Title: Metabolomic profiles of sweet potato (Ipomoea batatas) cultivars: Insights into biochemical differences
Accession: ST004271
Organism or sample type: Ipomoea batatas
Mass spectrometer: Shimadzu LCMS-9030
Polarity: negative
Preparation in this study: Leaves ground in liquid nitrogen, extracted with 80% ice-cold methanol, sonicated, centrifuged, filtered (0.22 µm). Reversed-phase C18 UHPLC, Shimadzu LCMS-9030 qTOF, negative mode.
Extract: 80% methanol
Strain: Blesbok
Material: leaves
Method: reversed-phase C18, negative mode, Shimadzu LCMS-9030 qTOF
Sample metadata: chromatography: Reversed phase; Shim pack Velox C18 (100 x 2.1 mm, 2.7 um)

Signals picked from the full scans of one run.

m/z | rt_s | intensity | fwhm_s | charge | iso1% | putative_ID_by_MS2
361.187 | 270 | 1.3e4 | 8 | 1 | 20 |
403.198 | 270 | 4.0e4 | 7 | 1 | 22 |
390.193 | 271 | 4.9e3 | 5 | 1 | 33 |
713.362 | 271 | 6.9e3 | 5 | 1 | 39 |
327.218 | 272 | 2.0e4 | 7 | - | - |
485.240 | 273 | 4.2e3 | 12 | 1 | 33 |
227.129 | 273 | 4.0e3 | 5 | - | - |
295.122 | 273 | 1.4e4 | 5 | - | - |
328.221 | 273 | 4.5e3 | 6 | - | - |
414.193 | 274 | 6.7e3 | 6 | 1 | 34 |
225.072 | 275 | 5.0e3 | 6 | - | - |
577.192 | 277 | 4.7e3 | 7 | - | - |
647.272 | 278 | 2.6e4 | 9 | 1 | 40 | C33H43O13-
591.246 | 279 | 7.0e3 | 6 | 1 | 34 | C30H39O12-
213.150 | 279 | 8.3e4 | 5 | 1 | 14 |
635.236 | 279 | 1.6e4 | 5 | 1 | 38 |
713.362 | 279 | 1.2e4 | 6 | 1 | 40 |
281.137 | 279 | 3.8e3 | 6 | - | - |
620.299 | 279 | 5.0e3 | 5 | - | - |
721.220 | 282 | 6.3e3 | 6 | 1 | 44 |
549.235 | 282 | 5.9e3 | 5 | 1 | 34 |
645.256 | 282 | 4.3e3 | 12 | - | - |
585.197 | 283 | 6.8e3 | 8 | - | - | C28H34NaO12-
587.211 | 283 | 4.9e3 | 7 | 1 | 39 |
563.215 | 283 | 1.3e5 | 7 | 1 | 32 | C28H35O12-
519.225 | 283 | 6.9e4 | 8 | 1 | 30 |
683.274 | 285 | 4.1e3 | 5 | 1 | 39 |
727.264 | 286 | 6.7e3 | 5 | - | - |
479.210 | 287 | 6.2e3 | 9 | - | - |
591.303 | 287 | 7.2e3 | 10 | - | - |
477.214 | 288 | 3.7e4 | 8 | 1 | 28 | C25H33O9-
207.139 | 288 | 5.7e3 | 5 | 1 | 22 |
589.288 | 288 | 5.4e3 | 12 | 1 | 37 |
579.259 | 288 | 4.7e3 | 12 | 1 | 34 |
872.423 | 288 | 4.5e3 | 6 | - | - |
871.420 | 289 | 9.2e3 | 6 | - | - |
489.271 | 289 | 1.3e4 | 5 | 1 | 28 |
516.223 | 290 | 4.4e3 | 5 | 2 | 58 |
581.286 | 290 | 3.6e4 | 6 | 1 | 35 |
603.280 | 290 | 9.0e3 | 20 | 1 | 40 |
583.282 | 291 | 5.4e3 | 7 | - | - |
561.271 | 291 | 5.9e3 | 22 | - | - | C30H41O10-
537.262 | 292 | 1.6e4 | 5 | 1 | 32 |
293.176 | 293 | 1.3e4 | 9 | - | - |
442.191 | 296 | 5.6e3 | 7 | - | - |
239.088 | 297 | 5.4e3 | 7 | - | - |
341.234 | 298 | 4.0e3 | 10 | 1 | 31 |
487.256 | 299 | 4.4e4 | 6 | 1 | 27 |
605.298 | 301 | 1.1e4 | 6 | 1 | 41 |
649.288 | 301 | 1.8e4 | 6 | 1 | 39 | C33H45O13-
445.245 | 303 | 6.0e3 | 7 | - | - |
737.361 | 304 | 6.6e3 | 10 | 1 | 42 |
564.281 | 307 | 4.1e3 | 6 | - | - |
563.278 | 308 | 1.1e4 | 6 | - | - |
697.367 | 312 | 9.1e3 | 5 | - | - |
493.222 | 316 | 1.8e4 | 8 | 1 | 26 |
305.176 | 317 | 4.6e3 | 5 | 1 | 21 |
565.279 | 318 | 7.7e3 | 6 | 1 | 31 |
647.272 | 318 | 4.0e3 | 6 | - | - |
575.308 | 318 | 1.4e4 | 11 | 1 | 35 | C28H47O12-
529.303 | 318 | 5.2e3 | 5 | 1 | 32 |
468.207 | 319 | 6.2e3 | 7 | 1 | 27 |
593.265 | 321 | 5.9e3 | 9 | - | - |
286.239 | 324 | 3.9e3 | 6 | 1 | 24 |
309.207 | 325 | 2.0e4 | 6 | 1 | 22 |
447.240 | 329 | 1.1e4 | 6 | 1 | 30 |
449.255 | 330 | 8.1e3 | 6 | 1 | 30 | C25H37O7-
471.261 | 333 | 6.0e3 | 7 | - | - |
291.197 | 343 | 4.0e3 | 6 | 1 | 24 |
631.277 | 345 | 5.5e3 | 6 | - | - |
361.200 | 361 | 8.9e3 | 6 | 1 | 24 |
293.212 | 361 | 8.3e4 | 6 | 1 | 20 |
291.197 | 362 | 5.0e3 | 7 | - | - |
719.351 | 363 | 6.7e3 | 6 | 1 | 43 |
493.282 | 363 | 7.4e3 | 6 | - | - |
461.255 | 364 | 7.5e3 | 6 | 1 | 32 |
463.271 | 365 | 8.1e3 | 6 | - | - |
557.298 | 371 | 1.9e4 | 2 | 1 | 32 |
723.154 | 372 | 4.3e3 | 1 | - | - |
789.354 | 373 | 3.1e4 | 16 | - | - |
805.320 | 373 | 5.3e3 | 15 | - | - |
711.338 | 373 | 8.9e4 | 14 | 1 | 39 |
773.338 | 373 | 1.4e4 | 16 | - | - |
397.136 | 373 | 1.2e4 | 12 | - | - |
738.357 | 373 | 8.4e3 | 12 | - | - |
722.094 | 373 | 4.6e3 | 6 | - | - |
722.241 | 373 | 4.6e3 | 5 | 2 | 83 |
723.373 | 373 | 9.7e4 | 13 | 1 | 22 |
676.365 | 373 | 4.9e4 | 13 | - | - |
723.102 | 373 | 4.9e3 | 7 | 2 | 57 |
723.745 | 373 | 4.3e3 | 7 | - | - |
807.313 | 373 | 8.1e4 | 15 | - | - |
771.359 | 373 | 1.2e4 | 13 | - | - |
809.317 | 374 | 1.5e4 | 15 | - | - |
722.031 | 374 | 6.4e3 | 5 | 1 | 52 |
415.146 | 374 | 4.8e3 | 7 | 1 | 23 |
443.141 | 374 | 4.2e3 | 6 | 1 | 23 |
721.367 | 374 | 5.6e5 | 15 | 1 | 60 |
722.556 | 374 | 8.6e3 | 6 | - | - |
721.574 | 374 | 8.5e3 | 13 | - | - |
722.153 | 374 | 4.3e3 | 7 | 2 | 105 |
721.715 | 374 | 4.2e3 | 3 | 2 | 101 |
722.623 | 374 | 4.2e3 | 6 | - | - |
722.780 | 374 | 3.7e3 | 6 | 2 | 136 |
675.361 | 374 | 1.3e5 | 13 | - | - |
677.368 | 374 | 1.3e4 | 13 | 1 | 24 |
722.497 | 374 | 3.8e3 | 5 | 2 | 118 |
713.337 | 374 | 3.7e4 | 14 | 1 | 35 |
721.607 | 374 | 5.3e3 | 7 | - | - |
722.065 | 374 | 5.0e3 | 6 | 1 | 72 |
721.932 | 374 | 4.4e3 | 6 | 3 | 99 |
721.899 | 374 | 4.3e3 | 6 | - | - |
721.674 | 374 | 4.1e3 | 4 | 2 | 124 |
774.342 | 375 | 5.2e3 | 16 | - | - |
721.967 | 375 | 5.0e3 | 6 | - | - |
721.836 | 375 | 3.8e3 | 5 | - | - |
775.287 | 375 | 7.0e3 | 15 | 1 | 50 |
772.363 | 375 | 5.4e3 | 13 | - | - |
721.997 | 375 | 4.5e3 | 6 | - | - |
715.342 | 375 | 4.0e3 | 14 | - | - |
722.126 | 375 | 5.0e3 | 6 | - | - |
722.967 | 375 | 4.2e3 | 7 | - | - |
723.276 | 375 | 5.3e3 | 2 | - | - |
722.590 | 375 | 4.6e3 | 14 | - | - |
723.134 | 375 | 4.2e3 | 5 | - | - |
723.511 | 376 | 6.6e3 | 1 | 1 | 32 |
711.498 | 376 | 4.3e3 | 1 | - | - |
723.228 | 376 | 6.1e3 | 6 | - | - |
791.361 | 376 | 3.8e3 | 15 | - | - |
723.256 | 377 | 4.5e3 | 8 | - | - |
723.536 | 377 | 4.1e3 | 2 | - | - |
810.319 | 377 | 4.4e3 | 15 | - | - |
675.521 | 377 | 6.0e3 | 4 | - | - |
723.513 | 378 | 4.5e3 | 2 | - | - |
697.367 | 379 | 4.6e3 | 5 | 1 | 36 |
790.358 | 380 | 1.2e4 | 16 | - | - |
779.325 | 381 | 4.1e3 | 17 | - | - |
777.288 | 381 | 3.8e3 | 16 | 1 | 47 |
808.316 | 381 | 4.1e4 | 15 | - | - |
793.297 | 381 | 3.0e4 | 16 | - | - |
721.607 | 381 | 3.8e3 | 4 | - | - |
795.302 | 382 | 6.5e3 | 16 | - | - |
675.517 | 382 | 4.9e3 | 1 | - | - |
794.300 | 382 | 1.4e4 | 16 | - | - |
723.136 | 383 | 4.7e3 | 2 | 1 | 28 |
723.530 | 383 | 3.9e3 | 3 | 1 | 33 |
711.497 | 383 | 4.2e3 | 1 | - | - |
723.218 | 384 | 5.7e3 | 1 | - | - |
733.238 | 385 | 1.3e4 | 6 | 1 | 57 |
722.526 | 385 | 5.8e3 | 17 | - | - |
575.254 | 386 | 1.4e4 | 9 | - | - |
819.185 | 386 | 1.1e4 | 5 | 1 | 64 |
528.291 | 386 | 4.9e3 | 7 | 1 | 28 |
721.557 | 386 | 4.4e3 | 3 | - | - |
576.258 | 386 | 4.6e3 | 8 | - | - |
527.287 | 387 | 1.5e4 | 6 | - | - | C27H43O10-
347.172 | 387 | 1.1e4 | 3 | 1 | 30 |
311.202 | 387 | 1.1e4 | 5 | 1 | 27 | C21H27O2-
721.525 | 388 | 4.9e3 | 2 | - | - |
561.035 | 389 | 4.2e3 | 7 | - | - |
560.476 | 389 | 6.5e3 | 6 | 2 | 57 |
560.112 | 389 | 4.6e3 | 6 | - | - |
561.452 | 389 | 4.2e3 | 5 | 2 | 49 |
513.308 | 390 | 3.7e4 | 13 | 1 | 32 |
611.285 | 390 | 1.2e4 | 14 | - | - |
559.658 | 390 | 5.7e3 | 5 | 2 | 73 |
559.929 | 390 | 4.7e3 | 5 | - | - |
560.249 | 390 | 4.1e3 | 6 | 3 | 80 |
559.314 | 390 | 5.9e5 | 14 | 1 | 52 |
549.285 | 390 | 1.3e5 | 7 | 1 | 31 |
277.217 | 390 | 1.2e4 | 7 | 1 | 24 |
559.952 | 390 | 5.4e3 | 5 | - | - |
559.983 | 390 | 4.6e3 | 6 | - | - |
560.084 | 390 | 3.8e3 | 11 | 2 | 84 |
609.306 | 390 | 1.4e4 | 6 | 1 | 31 |
576.304 | 390 | 6.4e3 | 6 | - | - |
559.694 | 390 | 4.5e3 | 5 | - | - |
560.005 | 390 | 4.3e3 | 5 | 2 | 93 |
502.295 | 390 | 7.6e3 | 7 | 1 | 33 | C25H45NO7P-
559.811 | 390 | 5.1e3 | 6 | 3 | 68 |
612.289 | 390 | 3.8e3 | 13 | - | - |
613.234 | 391 | 1.9e4 | 6 | 1 | 44 |
265.148 | 391 | 8.0e3 | 8 | 1 | 20 |
559.526 | 391 | 6.2e3 | 4 | 1 | 59 |
559.900 | 391 | 4.7e3 | 3 | - | - |
560.842 | 391 | 4.7e3 | 6 | - | - |
560.279 | 391 | 4.3e3 | 6 | 3 | 73 |
560.225 | 391 | 3.9e3 | 5 | 2 | 90 |
559.876 | 391 | 4.8e3 | 5 | - | - |
560.195 | 391 | 4.3e3 | 5 | 3 | 84 |
560.885 | 391 | 6.1e3 | 3 | - | - |
560.951 | 391 | 3.8e3 | 6 | - | - |
130.944 | 392 | 3.9e3 | 15 | - | - |
560.032 | 392 | 5.8e3 | 6 | - | - |
560.449 | 392 | 4.6e3 | 15 | - | - |
559.844 | 392 | 4.2e3 | 7 | - | - |
687.233 | 393 | 1.9e4 | 6 | 1 | 58 |
474.264 | 393 | 1.2e4 | 6 | 1 | 28 | LPE 18:3, C23H42NO7P [M-H]-
562.318 | 393 | 2.9e4 | 12 | - | - |
714.357 | 393 | 6.5e3 | 6 | - | - |
